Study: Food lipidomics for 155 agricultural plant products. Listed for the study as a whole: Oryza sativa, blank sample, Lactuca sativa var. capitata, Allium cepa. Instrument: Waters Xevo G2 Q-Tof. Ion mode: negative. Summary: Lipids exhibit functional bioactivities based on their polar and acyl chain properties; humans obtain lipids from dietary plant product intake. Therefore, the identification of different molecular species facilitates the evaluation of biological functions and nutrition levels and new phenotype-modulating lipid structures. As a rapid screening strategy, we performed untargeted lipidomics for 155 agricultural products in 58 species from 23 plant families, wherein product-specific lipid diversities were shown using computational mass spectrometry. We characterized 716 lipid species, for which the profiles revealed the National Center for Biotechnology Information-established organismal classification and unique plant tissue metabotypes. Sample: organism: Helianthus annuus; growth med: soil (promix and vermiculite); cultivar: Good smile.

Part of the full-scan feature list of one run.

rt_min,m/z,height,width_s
4.89,199.805,2.5e2,3
4.90,197.811,4.0e2,6
4.90,913.689,2.6e2,2
4.90,744.546,2.0e2,4
4.90,1037.533,1.6e2,3
4.90,742.534,1.6e2,3
4.90,987.484,5.4e2,6
4.90,928.651,4.9e2,4
4.90,927.629,3.8e2,4
4.90,219.844,2.6e2,6
4.90,689.577,2.1e2,4
4.91,927.481,6.7e2,4
4.91,926.500,4.9e2,4
4.91,439.414,4.2e2,3
4.91,1015.496,3.5e2,3
4.91,967.521,2.0e2,4
4.92,836.612,3.4e2,4
4.92,976.518,2.9e2,3
4.92,987.557,2.4e2,3
4.93,977.545,4.6e2,3
4.93,958.630,4.5e2,2
4.93,949.534,4.1e2,4
4.93,197.806,3.6e2,6
4.93,826.565,2.9e2,4
4.93,984.536,1.5e2,5
4.94,841.583,5.9e2,5
4.94,973.551,5.4e2,3
4.95,669.449,4.3e2,5
4.95,137.009,4.0e2,2
4.95,975.533,3.9e2,5
4.95,451.356,3.2e2,3
4.95,1111.494,2.8e2,5
4.95,176.840,6.9e2,2
4.96,693.454,6.8e2,4
4.96,180.839,6.5e2,9
4.96,195.810,3.1e2,4
4.97,840.583,5.9e2,5
4.97,989.495,5.6e2,4
4.97,814.560,4.8e2,2
4.97,858.626,4.5e2,3
4.97,857.620,3.8e2,5
4.97,976.702,2.5e2,5
4.97,692.421,3.2e2,2
4.97,669.440,3.2e2,5
4.97,696.474,3.0e2,3
4.97,820.551,2.0e2,2
4.98,692.436,4.2e2,5
4.98,107.027,3.1e2,1
4.98,1049.479,2.5e2,3
4.98,798.567,1.9e2,3
4.98,805.572,1.9e2,4
4.98,886.660,1.5e2,1
4.98,849.608,4.4e2,3
4.98,976.551,2.9e2,3
4.98,823.567,2.7e2,3
4.98,983.527,2.3e2,6
4.98,144.926,2.1e2,2
4.98,824.558,2.9e2,19
4.98,1112.518,2.4e2,6
4.98,829.587,2.2e2,5
4.98,934.515,1.8e2,4
4.98,857.595,1.7e2,2
4.99,1011.558,4.1e2,1
4.99,123.056,3.7e2,2
4.99,144.882,2.6e2,5
4.99,826.557,2.5e2,2
4.99,694.438,2.0e2,3
4.99,698.483,1.8e2,4
4.99,1049.500,2.9e2,2
4.99,673.477,2.2e2,2
4.99,768.567,1.9e2,4
4.99,1083.496,1.5e2,3
5.00,952.527,4.8e2,1
5.00,594.442,4.0e2,2
5.00,159.975,3.0e2,5
5.00,1015.507,2.1e2,3
5.00,594.435,7.1e2,3
5.00,1000.526,3.9e2,2
5.00,928.628,3.7e2,3
5.00,767.575,3.3e2,2
5.00,800.553,2.7e2,8
5.00,995.531,1.9e2,2
5.01,109.038,6.4e2,4
5.01,913.668,5.5e2,3
5.01,101.935,4.5e2,2
5.01,1111.496,2.4e2,2
5.01,1008.547,2.0e2,3
5.01,1012.535,5.0e2,1
5.01,841.596,4.4e2,2
5.01,515.418,2.6e2,2
5.01,958.698,2.0e2,2
5.01,670.444,1.8e2,2
5.02,972.534,4.5e2,3
5.02,462.402,3.9e2,2
5.02,833.634,2.9e2,1
5.02,1067.501,2.2e2,1
5.02,959.617,1.6e2,2
5.02,320.715,1.6e2,5
5.02,981.534,5.2e2,3
5.02,990.633,3.0e2,4
5.02,884.567,2.9e2,3
5.02,697.488,2.8e2,7
5.02,1112.514,2.7e2,1
5.02,672.481,2.4e2,5
5.03,719.497,2.9e2,2
5.03,877.679,2.9e2,1
5.03,772.577,3.4e2,5
5.03,833.526,2.0e2,2
5.04,1043.688,7.5e2,2
5.04,952.522,5.6e2,2
5.04,942.657,5.3e2,4
5.04,856.591,5.0e2,2
5.04,912.691,4.2e2,3
5.04,995.547,4.1e2,7
5.04,967.548,2.6e2,4
5.04,822.536,2.4e2,4
5.05,944.504,3.6e2,4
5.05,826.554,2.2e2,2
5.05,802.576,5.3e2,3
5.05,1022.508,5.0e2,3
5.05,913.687,4.7e2,2
5.05,1008.499,2.9e2,3
5.05,543.461,2.8e2,4
5.05,917.670,2.5e2,4
5.05,106.038,2.3e2,4
5.05,1427.923,1.5e2,3
5.06,637.507,3.7e2,4
5.06,928.639,2.5e2,3
5.06,1013.550,2.2e2,4
5.06,136.051,1.6e2,6
5.07,959.504,4.9e2,4
5.07,973.526,2.9e2,3
5.07,1111.516,1.7e2,4
5.08,551.422,3.6e2,3
5.08,815.558,2.0e2,6
5.08,1001.519,1.8e2,5
5.08,485.280,1.8e2,5
5.09,877.669,1.7e2,3
5.09,1012.520,1.5e2,2
5.09,997.702,1.5e2,3
5.09,842.587,6.0e2,4
5.09,664.399,4.6e2,4
5.09,1037.512,4.5e2,2
5.09,123.056,2.8e2,3
5.09,1085.484,2.4e2,2
5.09,1015.511,2.1e2,2
5.09,825.544,1.9e2,3
5.10,802.561,5.5e2,3
5.10,854.577,4.2e2,2
5.10,1068.499,3.0e2,4
5.10,834.626,7.0e2,3
5.10,566.410,4.8e2,5
5.10,960.495,4.2e2,3
5.10,845.650,4.1e2,4
5.10,987.537,3.6e2,3
5.10,670.463,3.1e2,4
5.10,812.549,2.2e2,2
5.10,197.810,5.2e2,2
5.10,986.497,4.1e2,3
5.10,876.646,3.3e2,2
5.10,552.414,2.8e2,3
5.10,996.543,2.0e2,2
5.10,868.530,1.7e2,1
5.11,986.516,6.3e2,5
5.11,830.584,4.3e2,4
5.11,1022.478,4.2e2,3
5.11,800.541,3.2e2,2
5.11,855.594,2.2e2,2
5.11,843.605,3.5e2,3
5.11,860.637,2.6e2,5
5.11,1458.997,1.5e2,2
5.11,1085.501,1.5e2,2
5.12,824.548,3.2e2,3
5.12,1000.528,2.5e2,3
5.12,985.531,2.3e2,5
5.12,182.836,2.2e2,4
5.12,943.498,2.0e2,2
5.12,804.560,1.7e2,2
5.12,856.626,1.5e2,4
5.12,109.040,7.0e2,6
5.12,1011.579,6.7e2,1
5.12,982.518,4.8e2,3
5.12,987.511,4.4e2,3
5.12,959.492,4.4e2,4
5.12,974.529,3.1e2,2
5.12,1036.529,2.4e2,2
5.12,599.528,2.4e2,3
5.12,505.426,2.2e2,1
5.13,696.464,4.3e2,3
5.13,891.647,3.5e2,1
5.13,599.543,1.9e2,2
5.13,861.639,3.2e2,4
5.13,597.456,3.2e2,3
5.13,849.601,2.0e2,3
5.13,990.521,1.5e2,2
5.13,1083.503,4.4e2,3
5.13,699.502,1.9e2,3
5.14,859.668,7.3e2,1
5.14,840.573,6.6e2,2
5.14,951.510,4.0e2,4
5.14,826.569,3.7e2,2
5.14,485.283,2.9e2,1
5.14,1038.493,2.4e2,2
5.14,723.530,2.2e2,3
5.14,134.035,2.1e2,2
5.14,896.620,2.8e2,2
5.14,984.540,2.6e2,3
5.14,199.807,2.1e2,4
5.14,850.625,1.9e2,2
5.15,1011.565,2.6e2,2
5.15,927.648,2.0e2,4
5.15,829.574,1.7e2,2
5.15,848.643,3.8e2,3
5.15,1067.511,1.8e2,3
5.16,703.597,2.7e2,5
5.16,1008.537,2.7e2,6
5.16,219.847,2.6e2,4
5.16,137.009,2.2e2,8
5.16,318.717,1.7e2,10
5.16,1023.552,3.2e2,5
5.17,180.837,7.5e2,5
5.17,1006.546,4.8e2,2
5.17,995.527,3.2e2,10
5.19,1546.142,7.0e2,5
5.19,1031.553,4.5e2,10
5.19,1071.385,3.1e2,11
5.19,984.549,3.0e2,7
5.19,1029.430,2.1e2,6
5.21,197.806,5.7e2,7
5.21,994.537,1.9e2,7
5.23,1038.475,3.2e2,10
5.23,1010.468,2.8e2,6
5.25,1080.407,7.5e2,8
5.25,936.513,5.1e2,6
5.25,1079.411,5.1e2,6
5.25,1039.473,4.9e2,7
5.27,957.523,4.6e2,11
5.27,559.467,3.9e2,5
5.27,1038.454,3.9e2,7
5.29,1006.539,6.9e2,8
5.29,1005.540,4.9e2,8
5.29,1004.556,4.7e2,11
5.29,1056.541,4.7e2,8
5.29,693.464,1.8e2,10
5.33,1083.509,4.1e2,4
5.33,961.564,2.3e2,11
5.33,1061.570,2.1e2,12
5.33,1033.581,1.8e2,10
5.33,957.664,1.5e2,6
5.34,931.509,2.3e2,8
5.34,1019.581,2.1e2,10
5.34,858.651,1.7e2,4
5.35,1049.512,3.5e2,7
5.35,1035.569,2.7e2,4
5.35,769.583,1.7e2,7
5.36,1012.575,5.3e2,2
5.36,1111.540,3.9e2,5
5.36,763.609,3.8e2,4
5.36,1050.528,2.2e2,6
5.36,136.050,2.2e2,2
5.36,859.676,1.7e2,4
5.37,696.460,5.2e2,3
5.37,856.592,3.9e2,3
5.37,1011.578,3.3e2,2
5.37,492.486,2.8e2,2
5.38,1014.557,6.5e2,7
5.38,669.451,5.8e2,8
5.38,1112.545,5.4e2,3
5.38,691.586,4.2e2,3
5.38,841.593,3.5e2,3
5.38,803.567,3.3e2,5
5.38,320.715,3.2e2,3
5.38,912.697,2.0e2,3
5.38,906.680,1.7e2,2
5.38,987.527,4.8e2,4
5.38,101.931,2.6e2,2
5.38,976.535,2.4e2,3
5.38,694.455,2.4e2,3
5.38,956.545,2.3e2,3
5.38,537.486,1.7e2,2
5.39,815.591,6.0e2,3
5.39,697.475,3.2e2,2
5.39,981.564,3.1e2,2
5.39,1036.568,1.9e2,4
5.39,708.463,1.8e2,2
5.39,548.488,1.7e2,2
5.39,990.521,6.4e2,2
5.39,802.554,5.8e2,1
5.39,1001.559,4.3e2,4
5.39,858.634,4.2e2,4
5.39,144.882,4.0e2,1
5.39,134.034,3.4e2,2
5.39,854.589,3.1e2,2
5.39,197.810,2.5e2,2
5.39,829.589,2.4e2,3
5.39,1022.575,1.6e2,3
5.39,826.686,5.4e2,3
5.39,1015.539,3.2e2,2
5.39,883.645,1.5e2,4
5.40,690.584,7.2e2,3
5.40,925.649,4.8e2,4
5.40,693.450,7.2e2,10
5.40,840.577,5.5e2,3
5.40,870.627,4.8e2,5
5.40,987.676,4.6e2,3
5.40,692.583,3.7e2,3
5.40,636.594,3.3e2,4
5.40,995.561,3.0e2,4
5.40,855.590,2.3e2,5
5.40,159.973,1.9e2,3
5.41,814.590,5.1e2,1
5.41,1051.529,4.8e2,1
5.41,955.522,2.7e2,2
5.41,830.574,5.2e2,3
5.41,751.629,4.5e2,4
5.41,142.883,1.6e2,4
5.42,940.542,5.4e2,2
5.42,940.641,4.2e2,2
5.42,941.719,3.1e2,2
5.42,951.508,2.8e2,2
5.42,492.493,2.6e2,4
5.42,148.049,1.8e2,3
5.42,911.711,1.8e2,2
5.42,134.894,3.8e2,2
5.42,840.566,3.3e2,3
5.42,694.455,2.8e2,2
5.42,891.684,2.1e2,2
5.42,670.453,1.9e2,4
5.42,865.659,6.2e2,4
5.42,698.628,2.4e2,2
5.43,802.585,6.7e2,3
5.43,843.593,5.9e2,1
5.43,802.520,5.9e2,2
5.43,697.487,4.5e2,3
5.43,137.009,3.1e2,3
5.43,824.603,1.9e2,3
5.43,320.721,1.5e2,4
5.43,734.587,4.6e2,3
5.43,675.566,3.5e2,3
5.43,1006.553,2.3e2,2
5.43,750.625,1.9e2,3
5.43,754.631,1.5e2,4
5.44,199.804,1.8e2,2
5.45,803.597,5.5e2,4
5.45,669.457,4.6e2,3
5.45,734.574,4.2e2,5
5.45,106.040,3.1e2,4
5.45,672.476,4.2e2,1
5.45,493.465,4.1e2,2
5.45,197.809,3.6e2,2
5.45,795.590,2.9e2,4
5.45,830.594,2.3e2,3
5.46,668.611,2.2e2,2
5.46,884.638,6.7e2,9
5.46,142.888,2.3e2,2
5.46,485.287,2.0e2,2
5.46,322.714,1.9e2,8
5.46,127.050,1.5e2,2
5.46,801.592,7.3e2,5
5.46,1072.697,5.4e2,1
5.46,696.462,3.9e2,4
5.46,844.601,2.3e2,3
5.46,897.641,1.5e2,2
5.47,144.880,3.5e2,3
5.47,924.643,2.0e2,1
5.47,695.472,6.0e2,2
5.47,840.581,4.8e2,4
5.47,885.632,3.6e2,5
5.47,951.501,3.3e2,2
5.47,720.446,2.6e2,3
5.48,1072.722,5.0e2,3
5.48,857.611,4.8e2,6
5.48,954.655,6.2e2,5
5.48,561.468,3.0e2,2
5.48,855.587,2.5e2,3
5.48,783.582,1.6e2,7
5.49,142.883,1.9e2,7
5.49,515.453,1.5e2,2
5.49,1016.677,5.4e2,5
5.49,697.488,5.1e2,2
5.49,1038.537,1.8e2,4
5.50,999.561,7.0e2,3
5.50,1071.714,5.3e2,4
5.50,1017.661,5.0e2,2
5.50,1011.574,2.7e2,8
5.50,802.556,2.2e2,7
5.51,995.568,7.3e2,8
5.51,1004.562,3.9e2,9
5.51,1008.553,3.9e2,4
5.51,1015.569,2.3e2,2
5.51,935.521,2.0e2,4
5.53,992.558,5.0e2,6
5.53,1071.398,2.6e2,8
5.53,1050.557,2.0e2,8
5.54,843.599,5.4e2,2
5.54,692.447,3.4e2,6
5.54,980.552,3.3e2,7
5.54,967.542,3.2e2,4
5.54,1427.999,3.0e2,5
5.54,1037.470,2.9e2,5
